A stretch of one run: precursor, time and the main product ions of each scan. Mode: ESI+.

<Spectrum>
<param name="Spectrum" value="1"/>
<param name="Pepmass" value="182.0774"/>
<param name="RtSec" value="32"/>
<Mz>97.9676 113.9652 118.0626 119.0486 123.0456 128.9695 132.9783 136.0754 137.0794 140.9760 141.9590 159.9708 163.9385 165.0544</Mz>
<height>22 6 5 10 29 4 5 100 8 5 28 16 6 62</height>
</Spectrum>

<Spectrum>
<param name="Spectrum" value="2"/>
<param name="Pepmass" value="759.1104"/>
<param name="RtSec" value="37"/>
<Mz>121.0663 138.0918 140.0683 204.9790 250.9142 312.9312 475.9924 558.0073 586.9603 621.9589 622.0324 623.0259 624.0195 739.9677</Mz>
<height>42 54 9 6 6 6 9 7 6 10 100 24 14 10</height>
</Spectrum>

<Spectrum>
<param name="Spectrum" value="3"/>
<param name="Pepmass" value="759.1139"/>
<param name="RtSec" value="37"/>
<Mz>119.0514 121.0641 138.0925 311.0009 425.0178 455.9845 477.9955 519.0602 558.0071 571.3162 621.5300 622.0258 623.0408 694.9564</Mz>
<height>5 20 61 5 5 7 8 5 8 6 6 100 16 6</height>
</Spectrum>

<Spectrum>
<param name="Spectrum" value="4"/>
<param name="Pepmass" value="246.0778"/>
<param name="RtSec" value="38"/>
<Mz>83.9886 88.0401 126.0134 130.0983 141.9928 144.0244 156.0238 161.0235 184.0313 195.0338 198.0341 204.1273 221.9806 227.0588</Mz>
<height>3 3 100 4 3 5 5 3 4 3 13 5 3 10</height>
</Spectrum>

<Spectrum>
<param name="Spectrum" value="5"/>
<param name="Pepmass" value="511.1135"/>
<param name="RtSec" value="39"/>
<Mz>111.0324 132.1010 148.0029 151.0969 209.0234 211.0346 240.9739 267.0522 268.0594 319.0082 407.9385 417.1717 436.9366 465.1847</Mz>
<height>13 9 14 10 12 15 12 100 40 12 10 10 10 10</height>
</Spectrum>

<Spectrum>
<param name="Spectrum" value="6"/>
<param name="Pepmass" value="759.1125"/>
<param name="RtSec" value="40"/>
<Mz>86.0962 121.0642 138.0930 139.0967 207.9165 289.9454 295.0004 310.9438 413.9789 539.9936 600.7812 621.9478 622.0284 623.0476</Mz>
<height>5 23 18 11 5 5 5 5 10 7 5 6 100 18</height>
</Spectrum>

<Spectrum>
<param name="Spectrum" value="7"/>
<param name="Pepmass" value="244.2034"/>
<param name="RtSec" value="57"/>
<Mz>88.0399 100.0755 125.0055 126.0127 128.0105 141.0009 144.0210 195.0380 198.0339 227.0597 228.0653 244.2009</Mz>
<height>4 5 5 100 3 3 8 3 9 14 2 10</height>
</Spectrum>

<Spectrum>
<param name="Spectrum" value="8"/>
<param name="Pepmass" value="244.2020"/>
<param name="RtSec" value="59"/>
<Mz>100.0747 103.0771 114.0905 125.0029 126.0128 144.0262 176.9189 178.9543 202.0222 221.9759 223.1268 225.1621 227.0579 244.2025</Mz>
<height>6 5 6 6 100 4 5 4 5 4 6 6 14 53</height>
</Spectrum>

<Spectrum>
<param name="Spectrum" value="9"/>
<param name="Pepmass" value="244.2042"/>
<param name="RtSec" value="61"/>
<Mz>83.9729 100.0747 113.9400 114.0916 116.0670 123.0014 126.0111 128.1086 144.0219 186.1067 198.0349 227.0499 234.8999 244.2010</Mz>
<height>10 30 11 16 9 8 47 10 26 7 21 11 11 100</height>
</Spectrum>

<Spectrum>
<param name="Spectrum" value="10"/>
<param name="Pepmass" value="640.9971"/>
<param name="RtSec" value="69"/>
<Mz>164.0257 247.9401 282.9960 308.0946 352.8682 354.9420 437.6670 445.8437 582.0201 595.6155 602.0241 605.5369 622.0430 641.0045</Mz>
<height>19 14 18 20 15 18 21 14 24 19 43 21 15 100</height>
</Spectrum>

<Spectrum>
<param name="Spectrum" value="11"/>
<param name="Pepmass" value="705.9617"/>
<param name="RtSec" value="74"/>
<Mz>185.9522 300.9734 348.9949 371.9667 460.9858 541.0135 601.9866 602.0343 603.0120 631.7029 643.4977 644.0113 644.6690 645.0408</Mz>
<height>7 11 7 6 7 8 6 9 6 10 9 100 8 6</height>
</Spectrum>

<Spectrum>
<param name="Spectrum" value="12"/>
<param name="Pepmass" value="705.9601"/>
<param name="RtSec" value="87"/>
<Mz>253.9435 341.1331 382.8664 384.8844 418.7798 518.0059 538.0206 602.0234 602.9891 622.0284 623.0078 629.0186 644.0093 645.0258</Mz>
<height>8 6 6 7 7 6 8 24 6 6 7 6 100 13</height>
</Spectrum>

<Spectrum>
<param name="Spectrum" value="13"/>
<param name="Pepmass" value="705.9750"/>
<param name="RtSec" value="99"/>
<Mz>86.0962 296.8449 319.0713 347.0385 382.9536 414.0677 519.0152 602.0286 610.4193 622.0330 622.6843 644.0085 645.0038 705.9814</Mz>
<height>11 11 8 12 8 9 12 17 10 11 9 100 16 86</height>
</Spectrum>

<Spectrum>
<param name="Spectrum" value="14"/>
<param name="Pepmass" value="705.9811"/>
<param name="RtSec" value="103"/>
<Mz>84.0797 312.9936 331.9563 337.9690 351.9601 401.1532 450.8744 561.9843 601.9804 602.0275 643.9271 644.0156 646.0202 705.9751</Mz>
<height>7 6 5 8 5 7 7 6 8 12 7 100 8 52</height>
</Spectrum>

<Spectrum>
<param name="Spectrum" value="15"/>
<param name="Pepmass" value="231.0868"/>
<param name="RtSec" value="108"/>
<Mz>110.0672 165.1652 167.0005 185.0174 191.9409 208.0150 215.0231 221.0296 231.0845</Mz>
<height>5 4 6 6 6 5 4 10 100</height>
</Spectrum>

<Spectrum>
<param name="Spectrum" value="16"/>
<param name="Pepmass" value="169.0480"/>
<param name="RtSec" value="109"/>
<Mz>116.9688 125.9669 126.9869 127.0745 141.0062 144.9625 145.9861 151.0934 154.0843 169.0471</Mz>
<height>6 9 6 6 6 7 5 10 9 100</height>
</Spectrum>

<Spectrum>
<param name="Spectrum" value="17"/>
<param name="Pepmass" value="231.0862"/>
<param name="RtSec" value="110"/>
<Mz>123.0107 157.0265 160.0752 185.0111 191.0231 202.7972 202.8909 203.0266 213.1194 213.2040 221.0308 231.0852</Mz>
<height>8 7 7 8 7 6 8 12 9 5 21 100</height>
</Spectrum>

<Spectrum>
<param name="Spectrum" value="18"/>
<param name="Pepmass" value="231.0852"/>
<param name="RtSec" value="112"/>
<Mz>156.9466 159.0294 168.9471 175.0478 185.0107 189.0255 202.9641 203.0227 203.0756 206.7552 207.0422 207.9578 221.0350 231.0840</Mz>
<height>5 5 4 7 12 4 6 8 4 5 5 4 12 100</height>
</Spectrum>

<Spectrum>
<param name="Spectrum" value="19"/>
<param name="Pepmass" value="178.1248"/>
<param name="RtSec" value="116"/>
<Mz>91.0539 119.0492 121.0661 127.0002 133.9952 149.0099 155.9770 158.0045 178.1237</Mz>
<height>13 11 3 3 4 5 7 4 100</height>
</Spectrum>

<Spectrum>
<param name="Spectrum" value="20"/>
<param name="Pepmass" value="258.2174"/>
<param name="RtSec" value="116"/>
<Mz>97.0203 121.0287 128.1085 131.1160 136.9337 153.9825 170.9371 175.0417 198.1882 203.0255 213.0801 218.0643 241.1849 258.2196</Mz>
<height>8 7 7 7 8 7 10 9 8 10 11 10 8 100</height>
</Spectrum>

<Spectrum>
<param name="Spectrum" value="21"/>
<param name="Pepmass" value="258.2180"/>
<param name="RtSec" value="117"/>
<Mz>83.0497 85.1028 114.0912 140.0703 144.9888 152.1027 161.0951 181.0148 190.0372 202.9168 205.0450 207.1731 246.8979 258.2171</Mz>
<height>6 11 10 7 9 8 5 6 8 7 5 5 8 100</height>
</Spectrum>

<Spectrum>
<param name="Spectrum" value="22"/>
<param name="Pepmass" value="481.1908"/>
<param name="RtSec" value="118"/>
<Mz>131.0302 133.0988 217.0991 237.1073 261.1019 301.1248 347.0112 358.8754 385.1061 447.8911 478.0745 479.1795 479.3350 481.1967</Mz>
<height>7 9 7 13 9 9 8 8 9 11 8 8 13 100</height>
</Spectrum>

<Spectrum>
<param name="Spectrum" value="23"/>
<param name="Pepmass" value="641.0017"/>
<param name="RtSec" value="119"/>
<Mz>171.0000 252.9850 268.9189 330.1148 423.1511 457.9802 493.1643 517.9934 548.3831 595.1111 602.0237 603.0280 606.4954 641.0005</Mz>
<height>32 21 24 24 29 22 21 32 23 23 43 24 25 100</height>
</Spectrum>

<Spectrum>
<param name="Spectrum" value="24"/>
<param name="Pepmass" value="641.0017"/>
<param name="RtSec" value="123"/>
<Mz>99.0436 188.0074 203.1014 252.8765 331.9542 369.9879 370.2979 455.9858 517.5482 531.0096 582.0056 602.0284 622.3754 641.0046</Mz>
<height>34 26 28 28 54 40 40 54 43 27 35 36 27 100</height>
</Spectrum>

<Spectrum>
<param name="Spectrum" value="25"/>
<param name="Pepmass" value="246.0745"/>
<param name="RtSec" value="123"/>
<Mz>87.8789 88.0382 89.0069 89.0446 126.0136 127.0176 127.1106 128.0085 147.0317 158.9953 170.8862 224.9761 227.0584</Mz>
<height>14 13 8 11 100 8 12 6 7 13 7 9 29</height>
</Spectrum>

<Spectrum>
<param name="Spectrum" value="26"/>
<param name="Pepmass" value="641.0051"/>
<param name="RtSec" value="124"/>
<Mz>111.0458 154.0913 172.0372 319.9263 341.2190 363.1248 449.7911 522.0032 577.9724 586.8951 602.0252 602.6180 620.0035 639.2131</Mz>
<height>36 36 37 33 43 50 36 69 44 39 100 47 49 49</height>
</Spectrum>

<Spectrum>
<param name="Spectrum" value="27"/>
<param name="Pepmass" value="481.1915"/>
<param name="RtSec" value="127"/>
<Mz>184.0997 190.0662 198.0400 279.0017 284.0461 301.1265 338.2105 349.0771 384.7997 386.2306 422.1755 422.4747 463.1738 481.1902</Mz>
<height>8 6 12 10 6 13 8 10 6 6 8 8 6 100</height>
</Spectrum>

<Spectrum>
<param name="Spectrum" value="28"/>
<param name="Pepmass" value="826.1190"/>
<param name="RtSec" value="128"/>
<Mz>160.0959 186.9669 188.0700 205.0980 333.9510 335.0763 407.3046 413.9852 455.3066 521.1934 621.9623 622.0261 623.0363 813.4630</Mz>
<height>4 4 13 19 4 4 4 4 3 4 4 100 16 5</height>
</Spectrum>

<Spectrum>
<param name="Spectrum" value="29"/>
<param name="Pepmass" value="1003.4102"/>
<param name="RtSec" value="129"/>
<Mz>143.0705 163.0573 185.0841 203.0910 204.0925 206.0988 221.1022 222.0969 383.1570 441.2018 603.2576 604.2449 636.1630 773.5494</Mz>
<height>75 19 29 67 14 16 100 14 49 45 18 12 12 13</height>
</Spectrum>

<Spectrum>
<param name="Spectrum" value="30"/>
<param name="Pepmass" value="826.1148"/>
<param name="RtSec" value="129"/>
<Mz>188.0695 205.0918 206.0973 252.9309 258.0079 289.9489 413.9785 465.4814 515.0525 540.0096 545.5350 622.0256 623.0228 747.0092</Mz>
<height>21 14 7 6 6 5 5 6 6 16 6 100 13 6</height>
</Spectrum>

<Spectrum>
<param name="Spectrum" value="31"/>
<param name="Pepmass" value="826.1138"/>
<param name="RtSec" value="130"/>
<Mz>97.0260 144.0852 161.0327 188.0710 205.0925 267.9399 441.6707 443.0456 490.9872 519.8880 549.8063 622.0280 623.0325 684.6390</Mz>
<height>8 10 8 43 27 9 10 9 8 8 9 100 35 9</height>
</Spectrum>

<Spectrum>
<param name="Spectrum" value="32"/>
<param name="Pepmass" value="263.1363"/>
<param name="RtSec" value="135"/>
<Mz>84.0455 100.9704 126.0713 129.1066 159.0133 174.9890 175.0975 181.0377 186.1149 227.0133 244.8109 261.1309 263.1358</Mz>
<height>4 3 3 6 4 4 2 4 4 3 3 100 33</height>
</Spectrum>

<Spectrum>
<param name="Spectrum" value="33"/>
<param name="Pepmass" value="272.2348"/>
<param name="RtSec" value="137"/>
<Mz>83.0889 84.0845 87.0493 114.0909 125.9851 131.0706 168.0332 170.0318 212.1831 232.1048 235.0876 254.1443 254.2223 272.2343</Mz>
<height>4 4 8 18 4 6 6 5 7 4 6 5 5 100</height>
</Spectrum>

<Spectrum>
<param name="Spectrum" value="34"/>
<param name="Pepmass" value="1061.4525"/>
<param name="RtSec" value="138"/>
<Mz>97.0287 143.0699 163.0576 185.0812 186.0802 203.0907 221.0996 279.1479 280.1502 383.1617 441.1971 545.2051 603.2421 813.9174</Mz>
<height>11 100 8 35 12 52 58 41 16 19 40 13 15 8</height>
</Spectrum>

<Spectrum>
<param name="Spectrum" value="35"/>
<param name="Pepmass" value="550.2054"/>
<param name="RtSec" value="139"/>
<Mz>85.0272 193.0474 203.0892 220.0595 242.0378 269.0974 305.0836 309.0672 323.1059 330.1039 350.1259 360.0855 547.1860 550.2018</Mz>
<height>12 11 10 10 11 26 10 14 12 20 26 11 11 100</height>
</Spectrum>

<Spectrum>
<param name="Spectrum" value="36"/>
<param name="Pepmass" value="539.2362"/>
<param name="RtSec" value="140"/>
<Mz>217.0591 241.0408 251.0183 293.1726 319.1360 323.0041 329.0072 360.1286 374.2512 442.4576 447.8102 498.2429 537.2562 539.2343</Mz>
<height>8 7 12 7 8 7 7 8 7 8 7 12 9 100</height>
</Spectrum>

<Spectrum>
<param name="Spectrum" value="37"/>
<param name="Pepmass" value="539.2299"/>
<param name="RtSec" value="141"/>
<Mz>139.9830 189.0671 203.0967 271.1284 301.1311 359.1344 360.1631 365.0518 419.1878 479.1993 521.2132 522.1481 532.2756 539.2327</Mz>
<height>4 4 4 4 7 6 4 5 9 4 12 4 3 100</height>
</Spectrum>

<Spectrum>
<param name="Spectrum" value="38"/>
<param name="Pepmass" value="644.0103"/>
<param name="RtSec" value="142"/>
<Mz>87.0397 143.0713 203.0963 211.0318 279.1461 385.3578 441.1848 482.3555 483.1758 545.4627 548.0284 631.5453 641.0043 644.0072</Mz>
<height>7 31 26 7 7 8 11 8 7 7 7 7 39 100</height>
</Spectrum>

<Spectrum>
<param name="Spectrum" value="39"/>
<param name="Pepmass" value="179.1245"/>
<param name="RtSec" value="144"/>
<Mz>99.0034 105.0330 111.9635 119.0509 120.9643 132.0012 134.9434 179.1244</Mz>
<height>25 26 18 100 33 23 34 74</height>
</Spectrum>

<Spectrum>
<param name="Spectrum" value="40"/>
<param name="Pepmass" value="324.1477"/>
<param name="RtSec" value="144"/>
<Mz>128.0478 131.0614 144.0670 146.0780 148.0881 162.0130 189.0676 191.0235 231.9568 237.8563 288.1405 309.0132 322.1414 324.1432</Mz>
<height>10 21 10 10 30 20 54 9 8 9 10 10 12 100</height>
</Spectrum>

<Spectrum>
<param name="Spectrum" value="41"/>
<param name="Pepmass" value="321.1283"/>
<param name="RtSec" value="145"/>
<Mz>261.1292 319.1372 321.1319</Mz>
<height>11 100 17</height>
</Spectrum>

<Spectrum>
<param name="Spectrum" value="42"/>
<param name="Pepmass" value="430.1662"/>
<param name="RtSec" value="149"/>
<Mz>124.0739 136.0768 164.0718 182.0827 183.0849 245.1301 249.0903 287.1399 288.1422 305.1520 306.1513 325.0432 427.2488 428.2618</Mz>
<height>9 14 57 94 4 14 5 12 7 100 14 4 4 5</height>
</Spectrum>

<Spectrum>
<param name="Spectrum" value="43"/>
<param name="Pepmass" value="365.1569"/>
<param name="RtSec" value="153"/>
<Mz>175.1218 185.1337 207.0651 235.0672 239.1538 250.9634 305.1545 306.1626 363.0785 363.1623 365.1604</Mz>
<height>3 2 2 2 3 2 12 3 2 100 57</height>
</Spectrum>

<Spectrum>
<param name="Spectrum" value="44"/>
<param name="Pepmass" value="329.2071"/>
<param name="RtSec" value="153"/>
<Mz>89.0608 90.0631 133.0861 134.0908 177.1127 221.1382 239.1492 283.1806 327.2020 329.2116</Mz>
<height>89 6 100 13 37 14 4 4 83 4</height>
</Spectrum>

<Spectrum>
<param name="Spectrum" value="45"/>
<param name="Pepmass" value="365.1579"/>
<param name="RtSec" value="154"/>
<Mz>305.1595 306.1617 363.1627 365.1608</Mz>
<height>8 2 100 18</height>
</Spectrum>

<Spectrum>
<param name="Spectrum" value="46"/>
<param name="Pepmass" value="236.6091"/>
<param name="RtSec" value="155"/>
<Mz>107.0606 108.0652 131.0602 135.0795 139.0716 144.0691 145.0572 148.0893 149.0705 154.0730 167.0818 172.0641 189.0654 189.0911</Mz>
<height>79 12 13 16 11 30 23 23 48 100 98 22 25 9</height>
</Spectrum>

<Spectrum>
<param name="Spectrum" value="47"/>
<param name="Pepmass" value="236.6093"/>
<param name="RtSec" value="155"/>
<Mz>107.0614 118.0516 131.0617 135.0797 144.0686 145.0593 148.0871 149.0713 154.0730 159.0803 167.0813 168.0839 172.0638 189.0664</Mz>
<height>64 11 12 23 34 28 17 36 94 7 100 13 26 21</height>
</Spectrum>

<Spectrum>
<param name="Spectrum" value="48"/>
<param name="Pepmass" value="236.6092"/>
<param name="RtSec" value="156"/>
<Mz>107.0606 108.0648 118.0521 131.0622 135.0790 144.0681 145.0605 148.0876 149.0712 154.0728 167.0818 168.0867 172.0626 189.0666</Mz>
<height>45 4 4 11 16 29 18 14 38 76 100 8 22 20</height>
</Spectrum>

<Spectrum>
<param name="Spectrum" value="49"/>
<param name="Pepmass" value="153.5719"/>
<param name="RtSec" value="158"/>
<Mz>93.0682 118.0559 131.0674 132.0272 135.0813 136.0779 139.0699 143.0615 144.0648 145.0588</Mz>
<height>15 56 26 33 73 27 22 24 54 100</height>
</Spectrum>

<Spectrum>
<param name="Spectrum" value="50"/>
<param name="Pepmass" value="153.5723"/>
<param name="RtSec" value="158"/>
<Mz>97.9915 108.0676 111.9710 116.0323 118.0528 132.9599 133.0605 135.0820 139.0674 139.9429 144.0679 145.0590 147.0678 148.0889</Mz>
<height>29 62 28 24 76 31 62 100 74 51 90 37 29 55</height>
</Spectrum>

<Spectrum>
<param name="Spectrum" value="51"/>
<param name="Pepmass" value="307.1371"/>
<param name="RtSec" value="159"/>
<Mz>111.1153 144.0708 145.0764 148.0831 158.0414 172.0643 188.0828 198.9685 251.0624 289.1098 290.1129 291.1187 300.9926 305.1563</Mz>
<height>6 8 5 5 5 34 5 5 6 100 23 5 5 18</height>
</Spectrum>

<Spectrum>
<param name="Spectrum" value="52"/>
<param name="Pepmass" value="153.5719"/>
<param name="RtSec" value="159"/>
<Mz>87.9787 107.0868 118.0527 119.0536 120.0660 121.0376 131.0618 133.0803 135.0783 142.0522 144.0667 145.0589 146.0719 148.0878</Mz>
<height>18 13 13 10 23 14 43 12 56 12 78 100 11 26</height>
</Spectrum>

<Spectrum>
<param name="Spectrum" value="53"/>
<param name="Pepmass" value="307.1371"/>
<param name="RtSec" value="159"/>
<Mz>133.0834 143.0656 144.0685 145.0748 148.0845 149.0628 172.0627 173.0641 176.0581 254.0694 278.1357 289.1065 290.1076 305.1597</Mz>
<height>7 7 18 13 14 5 30 13 5 5 6 100 13 5</height>
</Spectrum>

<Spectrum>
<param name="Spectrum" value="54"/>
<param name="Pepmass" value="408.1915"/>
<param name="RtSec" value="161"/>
<Mz>106.0516 182.0822 183.0610 187.0875 205.1336 251.0861 259.0874 320.9612 331.9701 349.1847 350.1855 351.1935 383.0696 408.1909</Mz>
<height>3 3 3 3 3 3 3 3 3 44 13 4 3 100</height>
</Spectrum>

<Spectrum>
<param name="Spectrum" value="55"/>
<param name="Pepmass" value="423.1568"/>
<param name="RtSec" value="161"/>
<Mz>143.0269 149.0729 167.0843 208.9230 226.1022 233.0712 239.1165 258.9824 321.1234 341.1062 365.0891 393.0977 421.1789 423.1585</Mz>
<height>7 13 8 10 8 12 10 8 12 9 8 13 23 100</height>
</Spectrum>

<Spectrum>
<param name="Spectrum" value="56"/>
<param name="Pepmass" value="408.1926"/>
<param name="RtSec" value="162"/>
<Mz>140.0756 175.0858 182.0854 213.0063 269.1169 349.1824 350.1798 351.1869 356.2162 375.0464 387.0116 408.1926</Mz>
<height>3 3 3 2 5 53 4 6 3 2 3 100</height>
</Spectrum>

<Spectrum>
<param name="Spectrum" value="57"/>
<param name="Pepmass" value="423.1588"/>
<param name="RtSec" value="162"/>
<Mz>124.0766 144.0715 157.0470 163.1189 189.0434 202.0702 219.0063 351.0991 363.1592 373.2169 403.0426 404.6673 421.1262 421.1693</Mz>
<height>5 5 6 5 8 6 5 6 22 5 7 7 16 100</height>
</Spectrum>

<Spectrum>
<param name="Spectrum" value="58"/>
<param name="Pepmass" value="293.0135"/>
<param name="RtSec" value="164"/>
<Mz>93.0578 149.0617 194.9240 201.0184 205.0805 232.0961 247.9624 251.0266 268.0258 271.0414 277.1023 291.1659 293.0124</Mz>
<height>7 6 11 6 5 8 4 4 6 6 7 11 100</height>
</Spectrum>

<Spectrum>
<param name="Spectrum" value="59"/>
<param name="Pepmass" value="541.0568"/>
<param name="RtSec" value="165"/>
<Mz>108.0451 156.0114 157.0170 177.9742 271.0324 272.0334 273.0281</Mz>
<height>2 36 4 2 100 18 9</height>
</Spectrum>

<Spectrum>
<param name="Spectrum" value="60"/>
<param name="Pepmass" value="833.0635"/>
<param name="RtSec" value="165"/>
<Mz>293.0144 294.0152 295.0104 563.0378 564.0428 565.0336</Mz>
<height>100 13 7 15 4 4</height>
</Spectrum>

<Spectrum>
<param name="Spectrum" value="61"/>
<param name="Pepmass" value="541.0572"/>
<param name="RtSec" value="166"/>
<Mz>108.0422 116.0259 144.0854 156.0114 157.0101 158.0069 249.1457 271.0323 271.1287 272.0348 273.0129 290.1522 308.9799 489.0475</Mz>
<height>3 3 3 43 3 4 3 100 4 13 3 3 3 3</height>
</Spectrum>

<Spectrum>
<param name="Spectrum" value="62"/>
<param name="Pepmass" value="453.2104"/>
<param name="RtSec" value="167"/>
<Mz>143.0345 175.0330 192.0995 193.1029 206.0499 267.2634 271.0310 272.0278 278.8493 344.1413 369.9886 412.6558 451.2065 453.2127</Mz>
<height>2 3 2 2 2 2 6 2 2 2 2 3 9 100</height>
</Spectrum>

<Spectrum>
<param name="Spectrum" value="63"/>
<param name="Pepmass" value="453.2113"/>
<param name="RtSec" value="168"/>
<Mz>393.2127 451.2153 453.2121</Mz>
<height>14 100 23</height>
</Spectrum>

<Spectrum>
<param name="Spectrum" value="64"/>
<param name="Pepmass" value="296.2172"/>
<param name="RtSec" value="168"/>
<Mz>124.0774 141.1305 151.0358 158.1151 161.9813 177.0627 186.1508 187.1522 192.1031 214.1003 220.0080 260.0972 279.2301 296.2145</Mz>
<height>5 5 7 13 5 5 6 6 7 7 6 8 6 100</height>
</Spectrum>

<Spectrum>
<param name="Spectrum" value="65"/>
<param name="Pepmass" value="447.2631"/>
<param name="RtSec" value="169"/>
<Mz>87.0457 89.0600 103.0400 133.0870 147.0649 175.0964 177.1142 191.0923 221.1423 383.2246 393.2116 429.2321 430.2351 447.2612</Mz>
<height>6 21 34 26 6 7 15 10 8 6 11 100 29 20</height>
</Spectrum>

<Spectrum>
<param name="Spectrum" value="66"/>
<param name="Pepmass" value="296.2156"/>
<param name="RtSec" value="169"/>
<Mz>109.0636 116.0692 131.0025 149.1271 151.0474 158.1269 159.1019 162.0936 172.0614 194.0466 254.1262 260.0872 285.9206 296.2149</Mz>
<height>6 5 6 5 5 11 5 5 5 6 5 6 6 100</height>
</Spectrum>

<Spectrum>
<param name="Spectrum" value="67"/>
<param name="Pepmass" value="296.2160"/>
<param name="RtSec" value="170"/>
<Mz>98.0962 113.1001 116.1099 124.0074 147.0480 158.1166 200.1706 207.1729 235.9574 262.1075 268.0869 276.9500 280.1241 296.2152</Mz>
<height>2 2 3 3 2 9 2 4 3 3 2 3 3 100</height>
</Spectrum>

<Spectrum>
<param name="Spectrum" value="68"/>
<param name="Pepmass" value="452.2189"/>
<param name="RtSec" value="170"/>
<Mz>126.9704 162.0085 210.1339 229.0806 250.9736 255.0500 258.1103 259.0627 361.6982 364.1737 364.9955 388.4449 393.2115 452.2231</Mz>
<height>7 6 9 10 6 8 6 6 7 8 7 10 100 73</height>
</Spectrum>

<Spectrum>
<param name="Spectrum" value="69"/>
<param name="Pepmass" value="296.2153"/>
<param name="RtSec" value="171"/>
<Mz>87.0450 98.0974 111.0823 113.0637 116.0686 147.0140 158.1188 160.0575 169.1266 238.1772 260.0901 264.1755 289.1015 296.2155</Mz>
<height>2 4 2 2 4 2 15 2 2 2 2 2 2 100</height>
</Spectrum>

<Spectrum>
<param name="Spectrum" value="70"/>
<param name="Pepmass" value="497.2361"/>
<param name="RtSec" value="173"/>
<Mz>177.0180 185.1836 206.0279 238.0368 357.1109 419.7101 433.4897 434.9733 453.2001 481.9066 483.9351 495.2097 495.2556 497.2330</Mz>
<height>3 4 3 3 2 3 3 3 2 3 4 3 7 100</height>
</Spectrum>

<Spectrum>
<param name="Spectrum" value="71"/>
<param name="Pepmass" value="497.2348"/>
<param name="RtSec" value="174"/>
<Mz>111.0451 133.9830 139.0527 254.0347 255.7213 309.0711 325.1241 347.1245 424.0303 437.2362 438.2406 458.0703 495.2421 497.2373</Mz>
<height>2 2 2 2 2 2 3 2 2 7 6 2 34 100</height>
</Spectrum>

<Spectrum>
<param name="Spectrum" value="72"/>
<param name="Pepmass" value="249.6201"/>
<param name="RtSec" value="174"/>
<Mz>115.9551 145.0152 156.0144 157.0463 161.0640 163.0258 181.0315 183.0744 189.0401 205.0894 206.0936 207.0499 227.1029 233.0697</Mz>
<height>18 20 26 23 52 26 28 44 18 39 17 20 100 52</height>
</Spectrum>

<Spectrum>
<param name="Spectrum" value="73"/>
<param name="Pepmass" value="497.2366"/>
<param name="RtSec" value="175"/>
<Mz>437.2350 495.2426 497.2372</Mz>
<height>12 100 26</height>
</Spectrum>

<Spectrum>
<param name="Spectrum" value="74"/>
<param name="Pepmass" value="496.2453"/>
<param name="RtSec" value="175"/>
<Mz>165.0938 284.7369 391.8842 437.2381 438.2352 494.3509 496.2444</Mz>
<height>3 2 2 42 6 2 100</height>
</Spectrum>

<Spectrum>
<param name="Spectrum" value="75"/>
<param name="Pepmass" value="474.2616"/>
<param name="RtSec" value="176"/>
<Mz>89.0618 133.0855 134.0887 147.0695 177.1127 191.0887 221.1366 264.1021 289.1088 457.1803 459.1475 459.2815 460.2852 474.2667</Mz>
<height>26 44 6 6 19 4 8 4 4 5 4 100 9 5</height>
</Spectrum>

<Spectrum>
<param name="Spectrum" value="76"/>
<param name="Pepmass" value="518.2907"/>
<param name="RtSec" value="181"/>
<Mz>89.0608 103.0387 133.0857 147.0645 175.0969 177.1125 191.0980 221.1371 265.1643 309.1897 459.2900 503.2313 503.3079 504.3079</Mz>
<height>31 12 33 3 5 20 2 7 3 2 3 3 100 16</height>
</Spectrum>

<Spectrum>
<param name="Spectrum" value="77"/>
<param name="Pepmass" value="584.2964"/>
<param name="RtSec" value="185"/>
<Mz>133.0854 158.9109 186.9068 272.1609 345.1633 376.4062 422.0834 431.1297 445.1423 525.2889 526.2880 527.2859 540.2948 584.2961</Mz>
<height>3 3 3 5 4 4 3 3 3 41 12 4 4 100</height>
</Spectrum>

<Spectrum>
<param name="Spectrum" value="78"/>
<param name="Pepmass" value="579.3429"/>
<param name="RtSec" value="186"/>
<Mz>89.0600 103.0401 131.0737 133.0876 177.1132 243.1505 309.1901 497.4993 525.2861 534.3129 561.3090 562.3236 563.3277 579.3452</Mz>
<height>74 93 16 53 17 16 16 20 75 16 100 29 22 82</height>
</Spectrum>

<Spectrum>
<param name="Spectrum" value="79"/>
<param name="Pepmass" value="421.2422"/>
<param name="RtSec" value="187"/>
<Mz>133.0875 187.0832 201.0010 229.0381 258.8628 279.1019 319.0390 346.1240 357.8227 360.8958 393.0077 415.1794 419.2345 421.2409</Mz>
<height>15 8 12 9 9 8 8 9 8 8 10 12 9 100</height>
</Spectrum>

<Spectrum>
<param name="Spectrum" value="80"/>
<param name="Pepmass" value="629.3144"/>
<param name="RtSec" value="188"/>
<Mz>204.8697 238.0905 279.0530 393.1556 448.1746 478.5466 484.8051 499.2759 596.8110 611.3589 626.7397 627.3083 627.3445 629.3142</Mz>
<height>2 2 2 2 2 2 3 2 2 2 2 7 7 100</height>
</Spectrum>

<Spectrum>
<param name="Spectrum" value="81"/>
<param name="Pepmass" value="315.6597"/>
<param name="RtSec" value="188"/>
<Mz>89.0584 144.0737 145.0206 166.0924 188.1030 189.0465 207.0522 233.0686 240.1113 251.0822 271.1337 277.0977 293.1438 315.6615</Mz>
<height>29 15 13 23 20 19 21 30 18 18 14 21 72 100</height>
</Spectrum>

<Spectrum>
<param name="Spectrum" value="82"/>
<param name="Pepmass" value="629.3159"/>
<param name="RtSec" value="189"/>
<Mz>569.3149 570.3165 571.3195 627.3200 629.3165</Mz>
<height>21 5 3 100 57</height>
</Spectrum>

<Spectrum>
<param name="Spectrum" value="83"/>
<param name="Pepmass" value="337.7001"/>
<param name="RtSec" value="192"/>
<Mz>89.0597 133.0871 144.0768 166.0907 177.1093 188.1044 210.1192 233.0690 251.0800 284.1415 307.1788 315.1580 315.6603 329.1902</Mz>
<height>100 47 23 43 23 36 18 20 25 14 17 42 16 57</height>
</Spectrum>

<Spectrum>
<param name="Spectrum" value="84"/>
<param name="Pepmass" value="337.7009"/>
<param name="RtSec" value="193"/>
<Mz>89.0610 103.0397 133.0876 144.0771 166.0937 182.0768 189.0466 210.1189 240.1141 262.1239 277.0969 283.1684 315.1576 329.1870</Mz>
<height>100 21 44 44 76 35 39 45 22 38 22 19 77 38</height>
</Spectrum>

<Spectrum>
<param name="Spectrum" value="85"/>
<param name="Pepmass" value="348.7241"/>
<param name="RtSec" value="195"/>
<Mz>80.0535 87.0465 89.0607 102.0726 124.0827 133.0866 134.0909 155.1004 177.1133 188.1064 221.1405 283.1819 340.2082 347.1782</Mz>
<height>11 18 87 12 11 100 16 51 43 19 26 11 21 11</height>
</Spectrum>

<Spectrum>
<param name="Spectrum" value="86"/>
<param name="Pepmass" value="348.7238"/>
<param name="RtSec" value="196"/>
<Mz>80.0580 89.0604 102.0677 133.0877 134.0895 144.0777 155.1005 166.0872 177.1138 188.1018 199.1278 221.1388 340.2097 340.7088</Mz>
<height>8 98 21 100 12 7 22 23 49 8 16 26 12 9</height>
</Spectrum>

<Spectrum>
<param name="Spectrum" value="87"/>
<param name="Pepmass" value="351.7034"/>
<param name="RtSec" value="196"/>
<Mz>89.0601 122.0672 133.0868 144.0781 166.0936 177.1117 179.1147 188.1035 207.1131 208.1189 209.1302 210.1145 221.1421 309.1936</Mz>
<height>100 14 54 92 52 23 9 11 40 26 11 15 12 9</height>
</Spectrum>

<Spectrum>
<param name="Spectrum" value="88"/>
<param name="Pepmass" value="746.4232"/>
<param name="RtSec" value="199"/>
<Mz>179.0982 184.1270 328.9339 381.2009 459.5309 498.6031 540.1827 549.6755 664.0384 674.2891 743.4540 744.7946 744.8696 746.4236</Mz>
<height>2 1 1 2 2 1 2 2 3 2 3 2 2 100</height>
</Spectrum>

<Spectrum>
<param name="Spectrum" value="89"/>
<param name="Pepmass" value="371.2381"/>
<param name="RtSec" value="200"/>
<Mz>83.0510 89.0597 90.0644 102.0687 133.0858 142.0955 144.0770 146.0981 155.1016 166.0900 177.1116 188.1049 221.1330 243.1528</Mz>
<height>6 100 6 12 45 8 20 5 15 19 38 5 11 8</height>
</Spectrum>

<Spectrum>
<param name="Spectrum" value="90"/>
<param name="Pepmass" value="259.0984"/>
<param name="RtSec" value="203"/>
<Mz>188.0544 190.0680 192.0815 193.0440 193.0831 207.0932 208.0938 229.0830 230.2393 238.0878 245.0979 247.0883 254.1011 259.0995</Mz>
<height>59 14 39 10 15 60 23 24 11 37 26 14 16 100</height>
</Spectrum>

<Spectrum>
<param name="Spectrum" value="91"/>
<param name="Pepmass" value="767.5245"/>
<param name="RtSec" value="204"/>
<Mz>87.0426 133.0842 158.1136 195.1296 236.0065 307.2110 404.9607 413.9708 438.1454 547.4371 588.8944 609.4310 757.2885 767.5241</Mz>
<height>3 4 7 3 3 5 3 4 4 4 4 21 5 100</height>
</Spectrum>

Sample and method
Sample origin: Homo sapiens
Instrument: maXis impact HD
This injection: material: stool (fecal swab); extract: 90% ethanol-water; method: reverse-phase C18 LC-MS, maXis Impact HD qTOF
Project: American Gut Phase 1 - Metabolomics
Keywords: human, stool, fecal, metabolome
